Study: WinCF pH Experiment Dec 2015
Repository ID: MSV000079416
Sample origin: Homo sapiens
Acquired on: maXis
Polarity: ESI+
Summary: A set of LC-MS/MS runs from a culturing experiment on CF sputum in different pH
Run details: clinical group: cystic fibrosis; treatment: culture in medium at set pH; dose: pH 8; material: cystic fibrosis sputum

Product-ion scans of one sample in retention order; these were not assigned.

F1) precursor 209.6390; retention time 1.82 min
| m/z | rel. int. |
|---|---|
| 168.068 | 100 |
| 196.064 | 63 |
| 169.107 | 47 |
| 197.069 | 43 |
| 166.065 | 38 |
| 149.963 | 37 |
| 194.017 | 36 |
| 97.989 | 35 |
| 113.028 | 33 |
| 168.978 | 33 |
| 186.963 | 31 |
| 150.072 | 30 |
| 105.003 | 29 |
| 175.002 | 29 |
| 176.917 | 29 |
| 139.983 | 29 |
| 95.963 | 26 |
| 121.969 | 26 |
| 183.089 | 26 |
| 115.008 | 26 |
| 152.012 | 25 |
| 169.071 | 23 |

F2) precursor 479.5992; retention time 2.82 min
| m/z | rel. int. |
|---|---|
| 136.062 | 100 |
| 137.065 | 14 |
| 216.084 | 12 |
| 332.074 | 10 |
| 119.040 | 10 |
| 365.037 | 10 |
| 306.048 | 10 |
| 138.070 | 9 |
| 343.948 | 9 |
| 139.058 | 9 |
| 366.942 | 9 |
| 413.067 | 9 |
| 152.063 | 9 |
| 228.060 | 9 |
| 367.964 | 9 |
| 147.075 | 8 |
| 241.151 | 8 |
| 409.765 | 8 |
| 232.025 | 8 |
| 233.061 | 8 |
| 333.075 | 8 |
| 348.064 | 8 |

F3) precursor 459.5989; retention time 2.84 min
| m/z | rel. int. |
|---|---|
| 152.056 | 100 |
| 136.061 | 56 |
| 112.049 | 50 |
| 348.070 | 28 |
| 349.070 | 20 |
| 126.066 | 19 |
| 147.082 | 16 |
| 265.255 | 15 |
| 155.079 | 13 |
| 272.009 | 13 |
| 221.018 | 13 |
| 362.891 | 13 |
| 430.660 | 13 |
| 187.069 | 12 |
| 232.088 | 12 |
| 119.034 | 12 |
| 207.111 | 12 |
| 342.990 | 12 |
| 341.192 | 12 |
| 253.136 | 12 |
| 411.287 | 12 |
| 97.030 | 11 |

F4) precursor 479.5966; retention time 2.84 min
| m/z | rel. int. |
|---|---|
| 136.062 | 100 |
| 152.057 | 77 |
| 161.057 | 24 |
| 369.116 | 21 |
| 216.085 | 20 |
| 346.009 | 17 |
| 132.828 | 17 |
| 428.189 | 15 |
| 145.102 | 15 |
| 153.060 | 15 |
| 328.108 | 15 |
| 449.737 | 15 |
| 117.034 | 14 |
| 318.089 | 14 |
| 469.188 | 14 |
| 287.964 | 14 |
| 450.677 | 14 |
| 137.049 | 13 |
| 289.112 | 13 |
| 364.699 | 13 |
| 171.054 | 13 |
| 355.225 | 13 |

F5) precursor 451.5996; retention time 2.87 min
| m/z | rel. int. |
|---|---|
| 112.050 | 100 |
| 136.060 | 93 |
| 152.053 | 48 |
| 192.073 | 37 |
| 132.103 | 25 |
| 348.066 | 23 |
| 129.101 | 19 |
| 259.082 | 17 |
| 320.099 | 17 |
| 443.724 | 17 |
| 111.044 | 16 |
| 249.119 | 15 |
| 353.179 | 15 |
| 119.038 | 14 |
| 153.063 | 14 |
| 187.069 | 14 |
| 281.948 | 14 |
| 344.159 | 14 |
| 97.029 | 14 |
| 142.058 | 14 |
| 252.109 | 14 |
| 289.153 | 14 |

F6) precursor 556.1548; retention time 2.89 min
| m/z | rel. int. |
|---|---|
| 136.061 | 100 |
| 112.050 | 18 |
| 152.054 | 16 |
| 137.063 | 16 |
| 127.050 | 14 |
| 199.089 | 11 |
| 216.085 | 11 |
| 355.124 | 10 |
| 135.028 | 10 |
| 343.179 | 10 |
| 325.220 | 9 |
| 225.087 | 9 |
| 165.080 | 9 |
| 171.080 | 9 |
| 173.043 | 9 |
| 204.102 | 9 |
| 156.063 | 8 |
| 433.736 | 8 |
| 273.030 | 8 |
| 129.107 | 8 |
| 344.163 | 8 |
| 406.224 | 8 |

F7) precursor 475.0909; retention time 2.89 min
| m/z | rel. int. |
|---|---|
| 136.061 | 100 |
| 152.054 | 46 |
| 216.086 | 30 |
| 112.049 | 24 |
| 214.003 | 14 |
| 129.109 | 13 |
| 229.154 | 13 |
| 153.068 | 12 |
| 101.073 | 12 |
| 337.166 | 12 |
| 438.173 | 12 |
| 177.086 | 12 |
| 405.203 | 12 |
| 161.062 | 12 |
| 353.691 | 12 |
| 240.174 | 11 |
| 113.056 | 11 |
| 120.036 | 11 |
| 211.079 | 10 |
| 388.746 | 10 |
| 403.101 | 10 |
| 345.144 | 10 |

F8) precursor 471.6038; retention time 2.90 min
| m/z | rel. int. |
|---|---|
| 112.049 | 100 |
| 152.055 | 99 |
| 136.062 | 67 |
| 215.136 | 22 |
| 392.168 | 21 |
| 286.134 | 21 |
| 330.054 | 20 |
| 115.085 | 18 |
| 386.691 | 18 |
| 463.740 | 18 |
| 144.084 | 17 |
| 189.072 | 17 |
| 374.695 | 17 |
| 182.046 | 16 |
| 292.982 | 16 |
| 445.179 | 16 |
| 219.002 | 16 |
| 385.087 | 16 |
| 217.079 | 16 |
| 232.073 | 15 |
| 252.138 | 15 |
| 457.740 | 15 |

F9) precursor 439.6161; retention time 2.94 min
| m/z | rel. int. |
|---|---|
| 136.061 | 100 |
| 152.056 | 67 |
| 127.088 | 25 |
| 137.063 | 23 |
| 216.085 | 21 |
| 112.051 | 19 |
| 126.066 | 19 |
| 127.049 | 18 |
| 114.053 | 16 |
| 365.174 | 14 |
| 232.080 | 13 |
| 398.194 | 12 |
| 292.136 | 11 |
| 322.191 | 11 |
| 423.259 | 11 |
| 284.092 | 10 |
| 205.120 | 10 |
| 437.173 | 10 |
| 377.185 | 10 |
| 226.155 | 10 |
| 423.758 | 10 |
| 337.151 | 9 |

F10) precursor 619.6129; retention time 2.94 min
| m/z | rel. int. |
|---|---|
| 136.063 | 100 |
| 152.052 | 63 |
| 618.101 | 46 |
| 391.106 | 41 |
| 204.088 | 39 |
| 115.085 | 38 |
| 142.061 | 36 |
| 358.147 | 36 |
| 242.107 | 35 |
| 156.021 | 33 |
| 201.091 | 32 |
| 256.134 | 32 |
| 241.032 | 32 |
| 299.129 | 32 |
| 500.219 | 32 |
| 510.031 | 32 |
| 617.286 | 32 |
| 178.058 | 31 |
| 539.002 | 31 |
| 232.077 | 30 |
| 522.256 | 30 |
| 189.086 | 30 |

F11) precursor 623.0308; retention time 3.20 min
| m/z | rel. int. |
|---|---|
| 623.031 | 100 |
| 540.010 | 40 |
| 484.091 | 31 |
| 244.096 | 28 |
| 270.072 | 24 |
| 169.066 | 24 |
| 257.258 | 24 |
| 292.135 | 24 |
| 185.084 | 23 |
| 531.060 | 23 |
| 558.001 | 23 |
| 331.213 | 23 |
| 521.207 | 23 |
| 136.063 | 22 |
| 189.073 | 22 |
| 161.062 | 22 |
| 115.034 | 21 |
| 200.133 | 21 |
| 277.125 | 21 |
| 454.051 | 21 |
| 284.081 | 20 |
| 477.981 | 20 |

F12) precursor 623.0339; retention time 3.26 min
| m/z | rel. int. |
|---|---|
| 623.035 | 100 |
| 112.050 | 76 |
| 399.084 | 45 |
| 141.103 | 45 |
| 173.030 | 43 |
| 540.005 | 42 |
| 477.288 | 40 |
| 303.983 | 40 |
| 339.056 | 40 |
| 285.948 | 38 |
| 307.110 | 38 |
| 437.994 | 37 |
| 529.180 | 37 |
| 136.074 | 37 |
| 393.058 | 37 |
| 457.970 | 37 |
| 341.065 | 36 |
| 289.940 | 35 |
| 413.990 | 35 |
| 251.920 | 34 |
| 301.158 | 34 |
| 204.972 | 34 |

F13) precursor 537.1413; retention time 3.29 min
| m/z | rel. int. |
|---|---|
| 223.025 | 100 |
| 205.016 | 89 |
| 371.079 | 72 |
| 241.035 | 53 |
| 372.082 | 44 |
| 224.032 | 24 |
| 389.090 | 19 |
| 259.050 | 18 |
| 129.101 | 14 |
| 176.125 | 14 |
| 373.101 | 13 |
| 136.065 | 13 |
| 265.065 | 13 |
| 391.133 | 12 |
| 196.077 | 12 |
| 436.029 | 12 |
| 177.028 | 12 |
| 201.133 | 12 |
| 355.099 | 12 |
| 244.159 | 11 |
| 470.227 | 11 |
| 225.098 | 11 |

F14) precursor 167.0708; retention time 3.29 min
| m/z | rel. int. |
|---|---|
| 107.048 | 100 |
| 108.051 | 18 |
| 103.056 | 13 |
| 124.090 | 8 |
| 131.077 | 7 |
| 108.872 | 6 |
| 108.021 | 6 |
| 133.012 | 6 |
| 154.997 | 6 |
| 152.005 | 6 |
| 94.043 | 6 |
| 145.102 | 5 |
| 91.060 | 5 |
| 121.060 | 5 |
| 151.007 | 5 |
| 157.051 | 4 |
| 107.100 | 3 |

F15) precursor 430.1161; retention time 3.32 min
| m/z | rel. int. |
|---|---|
| 223.027 | 100 |
| 205.015 | 95 |
| 241.037 | 58 |
| 259.044 | 35 |
| 161.027 | 21 |
| 224.024 | 19 |
| 391.125 | 19 |
| 179.033 | 19 |
| 283.041 | 18 |
| 264.058 | 17 |
| 282.072 | 16 |
| 107.059 | 15 |
| 271.047 | 15 |
| 243.042 | 14 |
| 156.092 | 13 |
| 193.126 | 13 |
| 143.119 | 13 |
| 363.744 | 13 |
| 140.146 | 12 |
| 189.043 | 12 |
| 267.082 | 12 |
| 301.154 | 12 |

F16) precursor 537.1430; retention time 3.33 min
| m/z | rel. int. |
|---|---|
| 223.026 | 100 |
| 241.037 | 71 |
| 205.015 | 63 |
| 371.079 | 44 |
| 259.048 | 19 |
| 389.086 | 18 |
| 224.031 | 18 |
| 390.095 | 10 |
| 373.108 | 9 |
| 206.017 | 8 |
| 372.081 | 8 |
| 242.043 | 7 |
| 391.116 | 7 |
| 227.020 | 5 |
| 355.114 | 5 |
| 357.099 | 4 |
| 95.015 | 4 |
| 355.177 | 4 |
| 132.996 | 4 |
| 161.024 | 4 |
| 226.087 | 4 |
| 187.031 | 4 |

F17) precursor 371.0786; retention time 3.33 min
| m/z | rel. int. |
|---|---|
| 223.026 | 100 |
| 179.034 | 67 |
| 205.016 | 49 |
| 241.039 | 39 |
| 224.032 | 22 |
| 206.013 | 19 |
| 200.066 | 17 |
| 172.082 | 16 |
| 311.084 | 16 |
| 272.046 | 16 |
| 129.102 | 15 |
| 131.104 | 15 |
| 191.002 | 15 |
| 224.097 | 15 |
| 324.163 | 15 |
| 195.006 | 15 |
| 161.032 | 14 |
| 144.086 | 14 |
| 189.078 | 14 |
| 151.036 | 14 |
| 197.047 | 14 |
| 304.919 | 14 |

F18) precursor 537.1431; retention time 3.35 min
| m/z | rel. int. |
|---|---|
| 223.026 | 100 |
| 205.016 | 61 |
| 241.038 | 54 |
| 371.079 | 46 |
| 372.081 | 18 |
| 206.019 | 18 |
| 259.053 | 14 |
| 242.039 | 14 |
| 389.087 | 13 |
| 224.031 | 9 |
| 355.103 | 9 |
| 373.117 | 8 |
| 391.115 | 6 |
| 250.115 | 5 |
| 329.057 | 5 |
| 406.476 | 5 |
| 418.121 | 5 |
| 189.086 | 5 |
| 129.104 | 5 |
| 375.103 | 5 |
| 408.117 | 5 |
| 390.094 | 4 |

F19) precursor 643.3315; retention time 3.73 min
| m/z | rel. int. |
|---|---|
| 229.152 | 100 |
| 415.179 | 26 |
| 643.328 | 18 |
| 387.184 | 17 |
| 302.098 | 16 |
| 286.137 | 15 |
| 397.172 | 14 |
| 132.102 | 12 |
| 230.154 | 11 |
| 245.072 | 11 |
| 512.233 | 10 |
| 358.201 | 9 |
| 344.244 | 9 |
| 123.034 | 8 |
| 143.117 | 8 |
| 433.148 | 8 |
| 227.081 | 7 |
| 455.226 | 7 |
| 181.108 | 7 |
| 329.147 | 7 |
| 302.174 | 7 |
| 130.061 | 7 |

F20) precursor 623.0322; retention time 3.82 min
| m/z | rel. int. |
|---|---|
| 623.027 | 100 |
| 539.996 | 43 |
| 244.162 | 29 |
| 374.191 | 28 |
| 350.118 | 27 |
| 213.166 | 27 |
| 455.998 | 26 |
| 450.239 | 26 |
| 157.135 | 26 |
| 441.750 | 25 |
| 115.049 | 25 |
| 192.119 | 25 |
| 227.104 | 25 |
| 391.892 | 25 |
| 146.059 | 24 |
| 323.166 | 23 |
| 152.054 | 23 |
| 187.072 | 23 |
| 252.106 | 23 |
| 187.112 | 22 |
| 304.170 | 22 |
| 157.063 | 21 |

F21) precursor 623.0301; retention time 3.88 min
| m/z | rel. int. |
|---|---|
| 623.038 | 100 |
| 539.999 | 69 |
| 229.145 | 42 |
| 94.084 | 37 |
| 121.086 | 31 |
| 247.103 | 30 |
| 480.699 | 29 |
| 313.146 | 28 |
| 387.090 | 28 |
| 166.083 | 27 |
| 613.380 | 27 |
| 173.083 | 27 |
| 314.174 | 27 |
| 426.073 | 27 |
| 133.087 | 26 |
| 235.945 | 26 |
| 333.246 | 26 |
| 300.158 | 25 |
| 148.058 | 25 |
| 213.094 | 25 |
| 240.091 | 25 |
| 333.711 | 25 |

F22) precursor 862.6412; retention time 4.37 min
| m/z | rel. int. |
|---|---|
| 861.140 | 100 |
| 860.886 | 40 |
| 862.647 | 28 |
| 859.361 | 16 |
| 858.838 | 15 |
| 243.082 | 15 |
| 860.362 | 15 |
| 383.103 | 14 |
| 854.346 | 14 |
| 708.844 | 14 |
| 860.617 | 13 |
| 668.733 | 13 |
| 853.123 | 12 |
| 217.108 | 12 |
| 792.269 | 12 |
| 859.849 | 12 |
| 187.074 | 12 |
| 843.157 | 12 |
| 860.507 | 12 |
| 850.254 | 12 |
| 860.847 | 12 |
| 717.322 | 11 |

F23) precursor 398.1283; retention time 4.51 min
| m/z | rel. int. |
|---|---|
| 207.033 | 100 |
| 189.021 | 39 |
| 208.035 | 21 |
| 249.060 | 17 |
| 147.113 | 16 |
| 121.044 | 15 |
| 305.145 | 15 |
| 149.100 | 14 |
| 198.055 | 14 |
| 144.125 | 14 |
| 309.067 | 14 |
| 264.091 | 14 |
| 129.100 | 13 |
| 157.063 | 13 |
| 359.121 | 13 |
| 146.042 | 12 |
| 310.082 | 12 |
| 229.073 | 11 |
| 248.044 | 11 |
| 290.117 | 11 |
| 232.078 | 11 |
| 266.124 | 11 |

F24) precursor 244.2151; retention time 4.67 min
| m/z | rel. int. |
|---|---|
| 99.068 | 100 |
| 202.059 | 83 |
| 227.100 | 78 |
| 146.062 | 76 |
| 139.992 | 74 |
| 105.034 | 71 |
| 189.075 | 71 |
| 181.971 | 70 |
| 137.096 | 67 |
| 159.063 | 67 |
| 185.089 | 67 |
| 153.092 | 66 |
| 172.073 | 66 |
| 205.031 | 64 |
| 141.145 | 60 |
| 134.073 | 59 |
| 135.046 | 57 |
| 136.118 | 57 |
| 133.969 | 56 |
| 223.030 | 55 |
| 115.980 | 54 |
| 140.068 | 54 |

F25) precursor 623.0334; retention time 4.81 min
| m/z | rel. int. |
|---|---|
| 623.029 | 100 |
| 473.301 | 79 |
| 540.006 | 74 |
| 374.706 | 71 |
| 281.124 | 69 |
| 361.710 | 65 |
| 425.191 | 65 |
| 521.062 | 65 |
| 166.078 | 63 |
| 541.016 | 63 |
| 240.097 | 61 |
| 129.095 | 60 |
| 118.094 | 59 |
| 274.896 | 59 |
| 306.946 | 59 |
| 393.034 | 57 |
| 120.079 | 56 |
| 213.102 | 54 |
| 455.879 | 54 |
| 229.151 | 53 |
| 404.343 | 53 |
| 466.806 | 53 |

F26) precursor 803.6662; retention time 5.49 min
| m/z | rel. int. |
|---|---|
| 184.073 | 100 |
| 143.119 | 13 |
| 185.074 | 10 |
| 186.078 | 10 |
| 334.295 | 9 |
| 337.271 | 9 |
| 663.617 | 9 |
| 559.119 | 8 |
| 375.160 | 8 |
| 161.095 | 8 |
| 516.719 | 8 |
| 592.590 | 8 |
| 187.080 | 8 |
| 557.048 | 7 |
| 139.112 | 7 |
| 378.208 | 7 |
| 709.310 | 7 |
| 796.342 | 7 |
| 412.865 | 7 |
| 437.205 | 7 |
| 803.656 | 7 |
| 533.703 | 7 |

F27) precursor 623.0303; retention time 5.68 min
| m/z | rel. int. |
|---|---|
| 623.037 | 100 |
| 340.291 | 55 |
| 437.185 | 43 |
| 447.472 | 38 |
| 438.185 | 35 |
| 321.089 | 34 |
| 415.982 | 33 |
| 239.242 | 31 |
| 605.552 | 31 |
| 288.289 | 30 |
| 238.194 | 28 |
| 567.163 | 28 |
| 391.204 | 28 |
| 615.894 | 28 |
| 389.095 | 27 |
| 454.722 | 27 |
| 540.013 | 27 |
| 341.294 | 25 |
| 369.048 | 25 |
| 366.745 | 24 |
| 436.871 | 24 |
| 264.263 | 23 |

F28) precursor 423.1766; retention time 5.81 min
| m/z | rel. int. |
|---|---|
| 142.937 | 100 |
| 313.197 | 20 |
| 295.193 | 20 |
| 152.982 | 17 |
| 299.177 | 16 |
| 107.083 | 15 |
| 266.893 | 15 |
| 243.178 | 14 |
| 290.165 | 14 |
| 112.994 | 14 |
| 158.121 | 14 |
| 321.207 | 13 |
| 206.043 | 13 |
| 280.295 | 13 |
| 193.115 | 13 |
| 294.308 | 13 |
| 353.198 | 13 |
| 356.929 | 13 |
| 331.065 | 13 |
| 355.248 | 13 |
| 223.912 | 13 |
| 184.066 | 12 |

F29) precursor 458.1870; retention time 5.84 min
| m/z | rel. int. |
|---|---|
| 337.203 | 100 |
| 319.194 | 45 |
| 338.208 | 26 |
| 320.197 | 25 |
| 355.216 | 21 |
| 303.223 | 14 |
| 356.211 | 12 |
| 251.018 | 11 |
| 266.147 | 10 |
| 340.268 | 10 |
| 304.219 | 10 |
| 116.015 | 9 |
| 116.066 | 9 |
| 149.130 | 9 |
| 135.081 | 9 |
| 223.089 | 9 |
| 136.916 | 8 |
| 392.227 | 8 |
| 414.095 | 8 |
| 417.147 | 8 |
| 222.022 | 8 |
| 157.096 | 8 |

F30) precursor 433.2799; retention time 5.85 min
| m/z | rel. int. |
|---|---|
| 137.045 | 100 |
| 119.086 | 39 |
| 133.065 | 28 |
| 135.081 | 18 |
| 107.083 | 15 |
| 134.068 | 10 |
| 415.275 | 8 |
| 138.047 | 8 |
| 136.059 | 7 |
| 146.061 | 7 |
| 279.224 | 7 |
| 319.190 | 7 |
| 416.266 | 7 |
| 114.098 | 7 |
| 95.089 | 6 |
| 387.286 | 6 |
| 105.067 | 6 |
| 217.196 | 6 |
| 177.131 | 6 |
| 179.145 | 6 |
| 136.084 | 6 |
| 139.114 | 6 |

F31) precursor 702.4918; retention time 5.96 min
| m/z | rel. int. |
|---|---|
| 288.287 | 100 |
| 184.071 | 53 |
| 289.289 | 28 |
| 286.271 | 26 |
| 437.224 | 19 |
| 365.136 | 13 |
| 449.269 | 13 |
| 342.310 | 13 |
| 419.012 | 12 |
| 132.098 | 12 |
| 287.277 | 12 |
| 474.759 | 11 |
| 363.281 | 11 |
| 642.504 | 11 |
| 290.293 | 11 |
| 413.265 | 11 |
| 470.740 | 11 |
| 144.065 | 10 |
| 582.087 | 10 |
| 273.060 | 10 |
| 437.195 | 10 |
| 538.931 | 10 |

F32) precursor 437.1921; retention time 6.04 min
| m/z | rel. int. |
|---|---|
| 437.193 | 100 |
| 303.118 | 17 |
| 362.206 | 6 |
| 196.957 | 6 |
| 352.152 | 5 |
| 169.042 | 5 |
| 172.037 | 5 |
| 304.122 | 5 |
| 359.167 | 5 |
| 174.986 | 5 |
| 266.281 | 5 |
| 137.067 | 5 |
| 266.095 | 5 |
| 196.057 | 5 |
| 205.000 | 5 |
| 301.213 | 5 |
| 280.688 | 5 |
| 215.004 | 4 |
| 220.900 | 4 |
| 302.176 | 4 |
| 328.307 | 4 |
| 262.147 | 4 |

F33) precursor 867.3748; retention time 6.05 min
| m/z | rel. int. |
|---|---|
| 453.167 | 100 |
| 454.170 | 29 |
| 455.168 | 10 |
| 437.193 | 8 |
| 120.086 | 4 |
| 456.240 | 4 |
| 261.147 | 3 |
| 567.314 | 3 |
| 208.002 | 3 |
| 186.075 | 3 |
| 754.202 | 3 |
| 216.058 | 3 |
| 438.252 | 3 |
| 482.008 | 3 |
| 438.206 | 3 |
| 453.298 | 3 |
| 320.149 | 3 |
| 657.904 | 3 |
| 748.094 | 3 |
| 204.084 | 3 |
| 607.558 | 3 |
| 454.293 | 3 |

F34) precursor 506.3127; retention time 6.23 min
| m/z | rel. int. |
|---|---|
| 506.310 | 100 |
| 212.090 | 33 |
| 277.215 | 19 |
| 363.200 | 18 |
| 491.295 | 17 |
| 184.071 | 17 |
| 210.079 | 17 |
| 493.316 | 15 |
| 264.182 | 13 |
| 226.023 | 12 |
| 491.326 | 12 |
| 245.811 | 12 |
| 357.338 | 12 |
| 282.278 | 11 |
| 421.206 | 11 |
| 444.181 | 11 |
| 150.101 | 11 |
| 177.165 | 11 |
| 188.087 | 11 |
| 335.179 | 11 |
| 492.213 | 11 |
| 264.272 | 10 |

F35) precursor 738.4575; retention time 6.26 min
| m/z | rel. int. |
|---|---|
| 437.190 | 100 |
| 184.072 | 51 |
| 438.192 | 41 |
| 321.244 | 18 |
| 439.192 | 16 |
| 318.302 | 14 |
| 437.279 | 12 |
| 387.055 | 11 |
| 187.140 | 11 |
| 325.127 | 10 |
| 137.126 | 10 |
| 159.087 | 10 |
| 288.197 | 9 |
| 322.183 | 9 |
| 518.327 | 9 |
| 263.239 | 9 |
| 372.121 | 9 |
| 376.266 | 9 |
| 735.605 | 9 |
| 290.937 | 9 |
| 293.214 | 9 |
| 324.298 | 9 |

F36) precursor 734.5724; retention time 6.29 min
| m/z | rel. int. |
|---|---|
| 184.072 | 100 |
| 437.193 | 56 |
| 438.199 | 15 |
| 421.226 | 14 |
| 282.282 | 11 |
| 421.190 | 9 |
| 734.572 | 9 |
| 337.102 | 9 |
| 529.088 | 9 |
| 104.105 | 8 |
| 322.194 | 8 |
| 245.067 | 8 |
| 365.133 | 7 |
| 594.557 | 7 |
| 125.004 | 7 |
| 247.141 | 7 |
| 136.074 | 6 |
| 417.260 | 6 |
| 479.358 | 6 |
| 193.981 | 6 |
| 322.266 | 6 |
| 419.171 | 6 |

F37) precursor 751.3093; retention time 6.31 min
| m/z | rel. int. |
|---|---|
| 437.192 | 100 |
| 337.105 | 46 |
| 184.072 | 19 |
| 438.192 | 15 |
| 337.169 | 14 |
| 335.218 | 12 |
| 337.242 | 11 |
| 338.295 | 11 |
| 435.175 | 10 |
| 363.279 | 9 |
| 149.134 | 9 |
| 284.205 | 9 |
| 151.070 | 9 |
| 244.149 | 8 |
| 482.256 | 8 |
| 338.104 | 8 |
| 375.153 | 8 |
| 454.301 | 8 |
| 104.107 | 7 |
| 328.217 | 7 |
| 352.936 | 7 |
| 468.241 | 7 |

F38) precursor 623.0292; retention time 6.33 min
| m/z | rel. int. |
|---|---|
| 623.028 | 100 |
| 272.200 | 91 |
| 437.195 | 86 |
| 526.275 | 75 |
| 577.196 | 62 |
| 363.290 | 60 |
| 257.239 | 59 |
| 300.347 | 58 |
| 337.109 | 58 |
| 456.299 | 58 |
| 583.926 | 58 |
| 167.030 | 56 |
| 517.994 | 55 |
| 561.811 | 55 |
| 564.217 | 53 |
| 504.300 | 51 |
| 371.270 | 50 |
| 254.057 | 50 |
| 406.821 | 50 |
| 540.253 | 50 |
| 179.139 | 49 |
| 316.195 | 49 |

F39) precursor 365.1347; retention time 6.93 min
| m/z | rel. int. |
|---|---|
| 149.108 | 100 |
| 345.325 | 89 |
| 347.326 | 32 |
| 124.998 | 25 |
| 258.001 | 20 |
| 184.066 | 20 |
| 267.231 | 20 |
| 343.156 | 20 |
| 96.094 | 20 |
| 324.289 | 20 |
| 128.072 | 19 |
| 136.113 | 19 |
| 251.204 | 18 |
| 158.034 | 18 |
| 191.178 | 18 |
| 140.068 | 18 |
| 323.230 | 18 |
| 199.097 | 17 |
| 359.246 | 17 |
| 363.338 | 17 |
| 129.068 | 17 |
| 149.015 | 17 |

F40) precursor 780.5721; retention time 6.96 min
| m/z | rel. int. |
|---|---|
| 184.071 | 100 |
| 341.304 | 73 |
| 482.329 | 54 |
| 483.327 | 24 |
| 146.985 | 20 |
| 780.567 | 19 |
| 465.319 | 15 |
| 342.299 | 15 |
| 361.274 | 13 |
| 366.150 | 12 |
| 339.301 | 11 |
| 482.383 | 11 |
| 186.079 | 10 |
| 463.214 | 10 |
| 155.014 | 10 |
| 521.525 | 9 |
| 721.468 | 9 |
| 387.274 | 9 |
| 437.158 | 9 |
| 645.289 | 9 |
| 198.052 | 9 |
| 597.482 | 9 |

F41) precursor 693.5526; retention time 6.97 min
| m/z | rel. int. |
|---|---|
| 552.536 | 100 |
| 550.520 | 44 |
| 553.533 | 40 |
| 365.138 | 30 |
| 355.222 | 27 |
| 551.516 | 26 |
| 509.443 | 25 |
| 552.483 | 23 |
| 458.847 | 19 |
| 326.302 | 18 |
| 394.297 | 17 |
| 366.138 | 17 |
| 419.177 | 17 |
| 373.199 | 17 |
| 554.549 | 17 |
| 305.232 | 16 |
| 167.040 | 16 |
| 250.254 | 16 |
| 338.212 | 16 |
| 367.145 | 16 |
| 365.862 | 15 |
| 550.574 | 15 |

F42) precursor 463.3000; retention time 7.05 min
| m/z | rel. int. |
|---|---|
| 463.301 | 100 |
| 294.316 | 24 |
| 292.309 | 13 |
| 168.090 | 11 |
| 313.346 | 10 |
| 312.326 | 10 |
| 124.997 | 9 |
| 145.107 | 9 |
| 349.234 | 9 |
| 411.312 | 9 |
| 185.073 | 8 |
| 350.256 | 8 |
| 267.120 | 8 |
| 310.201 | 8 |
| 130.082 | 8 |
| 202.152 | 8 |
| 244.255 | 8 |
| 100.074 | 7 |
| 137.091 | 7 |
| 232.176 | 7 |
| 136.928 | 7 |
| 184.096 | 7 |

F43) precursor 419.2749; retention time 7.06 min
| m/z | rel. int. |
|---|---|
| 419.275 | 100 |
| 184.073 | 34 |
| 129.090 | 20 |
| 108.046 | 17 |
| 96.086 | 16 |
| 142.061 | 15 |
| 180.980 | 14 |
| 293.137 | 14 |
| 112.052 | 14 |
| 135.078 | 13 |
| 339.229 | 13 |
| 271.161 | 13 |
| 95.083 | 12 |
| 134.068 | 12 |
| 315.199 | 12 |
| 298.270 | 12 |
| 225.163 | 12 |
| 253.073 | 12 |
| 199.086 | 11 |
| 241.127 | 11 |
| 165.106 | 11 |
| 313.188 | 11 |

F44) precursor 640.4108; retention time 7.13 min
| m/z | rel. int. |
|---|---|
| 640.411 | 100 |
| 364.276 | 33 |
| 520.286 | 17 |
| 518.329 | 16 |
| 365.134 | 15 |
| 184.081 | 14 |
| 307.228 | 14 |
| 177.176 | 13 |
| 263.242 | 13 |
| 325.145 | 13 |
| 331.340 | 13 |
| 378.266 | 13 |
| 393.071 | 13 |
| 637.373 | 13 |
| 144.065 | 12 |
| 271.115 | 12 |
| 284.293 | 12 |
| 346.235 | 12 |
| 229.064 | 12 |
| 442.779 | 12 |
| 307.145 | 12 |
| 313.353 | 12 |

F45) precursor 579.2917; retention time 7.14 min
| m/z | rel. int. |
|---|---|
| 301.140 | 100 |
| 302.144 | 46 |
| 517.166 | 23 |
| 277.214 | 20 |
| 286.311 | 18 |
| 441.432 | 17 |
| 270.310 | 15 |
| 319.226 | 15 |
| 141.105 | 14 |
| 420.323 | 14 |
| 237.118 | 14 |
| 195.176 | 13 |
| 263.207 | 13 |
| 244.155 | 13 |
| 339.231 | 13 |
| 341.199 | 12 |
| 429.823 | 12 |
| 291.246 | 12 |
| 184.962 | 12 |
| 207.066 | 12 |
| 352.152 | 12 |
| 306.347 | 12 |

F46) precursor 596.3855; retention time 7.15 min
| m/z | rel. int. |
|---|---|
| 596.384 | 100 |
| 319.220 | 79 |
| 301.139 | 49 |
| 119.084 | 32 |
| 314.208 | 28 |
| 320.224 | 25 |
| 270.307 | 21 |
| 425.347 | 19 |
| 526.273 | 19 |
| 131.088 | 17 |
| 277.216 | 17 |
| 130.086 | 16 |
| 294.244 | 16 |
| 363.245 | 16 |
| 319.307 | 14 |
| 339.275 | 14 |
| 166.088 | 14 |
| 339.231 | 14 |
| 317.201 | 13 |
| 241.201 | 13 |
| 369.189 | 13 |
| 281.757 | 13 |

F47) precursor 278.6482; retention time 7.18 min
| m/z | rel. int. |
|---|---|
| 149.023 | 100 |
| 136.930 | 21 |
| 150.025 | 14 |
| 154.939 | 10 |
| 118.918 | 10 |
| 192.957 | 8 |
| 172.953 | 6 |
| 133.100 | 6 |
| 121.026 | 5 |
| 210.965 | 5 |
| 228.980 | 5 |
| 199.145 | 5 |
| 192.980 | 5 |
| 93.072 | 5 |
| 133.064 | 5 |
| 147.118 | 5 |
| 109.098 | 4 |
| 134.066 | 4 |
| 171.028 | 4 |
| 95.089 | 4 |
| 123.039 | 4 |
| 196.066 | 4 |

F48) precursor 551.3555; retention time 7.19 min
| m/z | rel. int. |
|---|---|
| 551.354 | 100 |
| 270.317 | 10 |
| 184.074 | 7 |
| 369.331 | 5 |
| 478.329 | 5 |
| 149.030 | 5 |
| 204.133 | 5 |
| 258.274 | 5 |
| 244.883 | 5 |
| 193.046 | 5 |
| 197.080 | 5 |
| 314.261 | 4 |
| 375.345 | 4 |
| 104.062 | 4 |
| 492.266 | 4 |
| 166.088 | 4 |
| 173.019 | 4 |
| 547.439 | 4 |
| 382.329 | 4 |
| 298.310 | 4 |
| 465.233 | 4 |
| 247.209 | 4 |

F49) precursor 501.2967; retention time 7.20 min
| m/z | rel. int. |
|---|---|
| 461.263 | 100 |
| 359.205 | 59 |
| 177.109 | 43 |
| 291.232 | 36 |
| 485.349 | 31 |
| 165.092 | 23 |
| 133.086 | 20 |
| 209.116 | 19 |
| 247.204 | 19 |
| 335.255 | 19 |
| 486.353 | 13 |
| 184.074 | 11 |
| 360.203 | 11 |
| 253.139 | 11 |
| 271.152 | 10 |
| 221.133 | 10 |
| 147.080 | 10 |
| 265.278 | 9 |
| 292.232 | 8 |
| 193.122 | 8 |
| 286.327 | 8 |
| 462.274 | 8 |

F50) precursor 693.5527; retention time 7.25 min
| m/z | rel. int. |
|---|---|
| 552.527 | 100 |
| 550.518 | 88 |
| 553.537 | 43 |
| 184.070 | 37 |
| 551.515 | 28 |
| 326.306 | 21 |
| 298.307 | 18 |
| 363.155 | 17 |
| 226.125 | 14 |
| 554.540 | 14 |
| 353.261 | 12 |
| 552.625 | 12 |
| 234.110 | 12 |
| 288.194 | 12 |
| 426.389 | 12 |
| 133.088 | 11 |
| 449.260 | 11 |
| 286.297 | 11 |
| 514.263 | 11 |
| 313.075 | 10 |
| 364.153 | 10 |
| 142.027 | 10 |

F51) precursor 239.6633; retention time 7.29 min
| m/z | rel. int. |
|---|---|
| 218.133 | 100 |
| 204.116 | 74 |
| 143.069 | 70 |
| 107.087 | 44 |
| 155.000 | 43 |
| 162.095 | 41 |
| 166.104 | 40 |
| 147.116 | 39 |
| 186.110 | 39 |
| 190.107 | 38 |
| 181.082 | 37 |
| 131.004 | 37 |
| 213.001 | 37 |
| 196.101 | 36 |
| 203.205 | 36 |
| 117.068 | 35 |
| 165.101 | 35 |
| 132.076 | 34 |
| 182.105 | 33 |
| 126.040 | 32 |
| 109.105 | 30 |
| 128.007 | 30 |

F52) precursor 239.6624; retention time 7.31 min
| m/z | rel. int. |
|---|---|
| 218.132 | 100 |
| 165.098 | 31 |
| 204.114 | 28 |
| 213.122 | 26 |
| 140.094 | 23 |
| 105.030 | 21 |
| 143.074 | 17 |
| 168.095 | 15 |
| 182.086 | 15 |
| 151.087 | 14 |
| 150.077 | 14 |
| 181.012 | 14 |
| 127.041 | 13 |
| 155.076 | 13 |
| 142.065 | 13 |
| 174.096 | 13 |
| 123.053 | 12 |
| 173.137 | 12 |
| 193.154 | 12 |
| 196.915 | 12 |
| 144.079 | 12 |
| 161.059 | 12 |

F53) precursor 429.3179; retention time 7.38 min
| m/z | rel. int. |
|---|---|
| 429.316 | 100 |
| 174.149 | 23 |
| 124.999 | 22 |
| 168.081 | 22 |
| 354.316 | 20 |
| 324.320 | 18 |
| 410.302 | 18 |
| 156.141 | 18 |
| 338.209 | 18 |
| 98.101 | 16 |
| 252.270 | 15 |
| 172.134 | 15 |
| 163.081 | 14 |
| 165.090 | 14 |
| 340.319 | 13 |
| 358.241 | 13 |
| 155.084 | 13 |
| 256.990 | 13 |
| 127.053 | 12 |
| 122.101 | 12 |
| 119.082 | 12 |
| 132.080 | 12 |

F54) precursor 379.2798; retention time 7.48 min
| m/z | rel. int. |
|---|---|
| 184.069 | 100 |
| 360.345 | 97 |
| 359.341 | 94 |
| 159.121 | 53 |
| 126.015 | 51 |
| 127.066 | 51 |
| 169.076 | 49 |
| 342.178 | 49 |
| 122.057 | 48 |
| 177.157 | 48 |
| 293.183 | 48 |
| 361.317 | 48 |
| 166.052 | 47 |
| 182.193 | 47 |
| 322.308 | 46 |
| 131.002 | 44 |
| 291.134 | 44 |
| 361.355 | 44 |
| 171.103 | 43 |
| 109.104 | 42 |
| 120.090 | 42 |
| 227.097 | 42 |

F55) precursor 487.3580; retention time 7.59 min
| m/z | rel. int. |
|---|---|
| 487.360 | 100 |
| 208.128 | 18 |
| 167.070 | 15 |
| 202.104 | 15 |
| 217.027 | 14 |
| 113.093 | 14 |
| 251.112 | 14 |
| 176.079 | 14 |
| 207.065 | 13 |
| 106.063 | 13 |
| 426.294 | 13 |
| 377.257 | 12 |
| 379.984 | 12 |
| 197.071 | 12 |
| 286.300 | 12 |
| 171.100 | 12 |
| 397.194 | 12 |
| 164.078 | 12 |
| 133.085 | 11 |
| 300.209 | 11 |
| 377.219 | 11 |
| 444.272 | 11 |

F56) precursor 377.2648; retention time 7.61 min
| m/z | rel. int. |
|---|---|
| 131.083 | 100 |
| 184.070 | 94 |
| 119.085 | 75 |
| 163.155 | 74 |
| 199.150 | 70 |
| 331.260 | 69 |
| 154.004 | 68 |
| 193.156 | 65 |
| 121.064 | 64 |
| 91.058 | 63 |
| 203.143 | 63 |
| 230.118 | 63 |
| 239.171 | 63 |
| 287.236 | 62 |
| 185.130 | 60 |
| 105.072 | 59 |
| 124.079 | 57 |
| 151.075 | 57 |
| 155.098 | 57 |
| 173.129 | 57 |
| 245.219 | 55 |
| 125.002 | 54 |

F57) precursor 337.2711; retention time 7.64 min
| m/z | rel. int. |
|---|---|
| 224.126 | 100 |
| 91.056 | 18 |
| 335.340 | 17 |
| 121.105 | 15 |
| 133.097 | 14 |
| 263.249 | 12 |
| 152.113 | 11 |
| 165.092 | 10 |
| 322.102 | 10 |
| 226.140 | 10 |
| 195.086 | 10 |
| 331.213 | 9 |
| 139.110 | 9 |
| 321.210 | 9 |
| 169.097 | 8 |
| 99.011 | 8 |
| 129.066 | 8 |
| 333.257 | 8 |
| 107.079 | 8 |
| 112.085 | 8 |
| 209.039 | 8 |
| 149.114 | 8 |

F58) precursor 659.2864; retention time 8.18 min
| m/z | rel. int. |
|---|---|
| 323.183 | 100 |
| 267.120 | 54 |
| 659.291 | 51 |
| 379.279 | 50 |
| 433.184 | 45 |
| 471.237 | 35 |
| 415.173 | 33 |
| 268.122 | 31 |
| 264.270 | 30 |
| 502.500 | 28 |
| 301.138 | 27 |
| 379.252 | 26 |
| 520.505 | 26 |
| 219.174 | 25 |
| 324.186 | 21 |
| 325.193 | 17 |
| 527.300 | 15 |
| 304.262 | 15 |
| 279.184 | 15 |
| 416.177 | 15 |
| 258.277 | 14 |
| 305.251 | 14 |

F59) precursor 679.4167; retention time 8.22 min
| m/z | rel. int. |
|---|---|
| 679.416 | 100 |
| 184.072 | 47 |
| 478.332 | 21 |
| 286.308 | 21 |
| 339.217 | 21 |
| 378.281 | 19 |
| 537.471 | 19 |
| 405.314 | 18 |
| 165.116 | 17 |
| 298.173 | 16 |
| 581.239 | 16 |
| 164.017 | 15 |
| 333.242 | 15 |
| 335.222 | 15 |
| 148.082 | 15 |
| 637.298 | 14 |
| 129.054 | 14 |
| 530.364 | 14 |
| 265.265 | 14 |
| 380.295 | 14 |
| 299.260 | 14 |
| 422.747 | 14 |

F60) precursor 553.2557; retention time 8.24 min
| m/z | rel. int. |
|---|---|
| 553.255 | 100 |
| 409.363 | 11 |
| 119.087 | 11 |
| 419.178 | 9 |
| 120.089 | 8 |
| 184.072 | 7 |
| 308.145 | 7 |
| 337.341 | 6 |
| 195.177 | 5 |
| 533.294 | 5 |
| 286.085 | 5 |
| 177.112 | 5 |
| 363.228 | 5 |
| 550.326 | 5 |
| 319.218 | 5 |
| 341.325 | 5 |
| 424.347 | 5 |
| 145.112 | 5 |
| 207.060 | 5 |
| 282.282 | 5 |
| 330.117 | 5 |
| 535.536 | 5 |

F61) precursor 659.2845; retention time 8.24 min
| m/z | rel. int. |
|---|---|
| 659.283 | 100 |
| 520.501 | 25 |
| 130.095 | 18 |
| 267.120 | 18 |
| 323.182 | 17 |
| 433.185 | 17 |
| 264.261 | 16 |
| 415.171 | 14 |
| 133.106 | 13 |
| 373.284 | 13 |
| 106.053 | 12 |
| 418.117 | 12 |
| 280.258 | 11 |
| 119.084 | 11 |
| 150.054 | 11 |
| 227.118 | 11 |
| 352.186 | 11 |
| 313.286 | 11 |
| 377.245 | 11 |
| 421.261 | 11 |
| 159.117 | 10 |
| 345.213 | 10 |

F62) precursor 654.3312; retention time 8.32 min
| m/z | rel. int. |
|---|---|
| 581.245 | 100 |
| 637.301 | 73 |
| 525.173 | 33 |
| 638.311 | 30 |
| 286.304 | 28 |
| 582.247 | 19 |
| 238.219 | 17 |
| 256.296 | 17 |
| 394.107 | 17 |
| 339.278 | 16 |
| 593.224 | 16 |
| 583.037 | 16 |
| 301.137 | 16 |
| 159.079 | 15 |
| 355.184 | 15 |
| 375.318 | 15 |
| 339.187 | 15 |
| 372.289 | 14 |
| 184.076 | 14 |
| 641.471 | 14 |
| 264.271 | 14 |
| 352.779 | 14 |

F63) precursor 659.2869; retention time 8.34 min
| m/z | rel. int. |
|---|---|
| 659.287 | 100 |
| 520.507 | 11 |
| 335.221 | 8 |
| 639.310 | 4 |
| 640.334 | 4 |
| 177.165 | 3 |
| 387.238 | 3 |
| 163.117 | 3 |
| 478.333 | 3 |
| 657.333 | 3 |
| 115.074 | 3 |
| 334.313 | 3 |
| 582.241 | 3 |
| 109.100 | 2 |
| 339.231 | 2 |
| 123.115 | 2 |
| 178.111 | 2 |
| 321.210 | 2 |
| 204.084 | 2 |
| 345.262 | 2 |
| 377.235 | 2 |
| 378.328 | 2 |
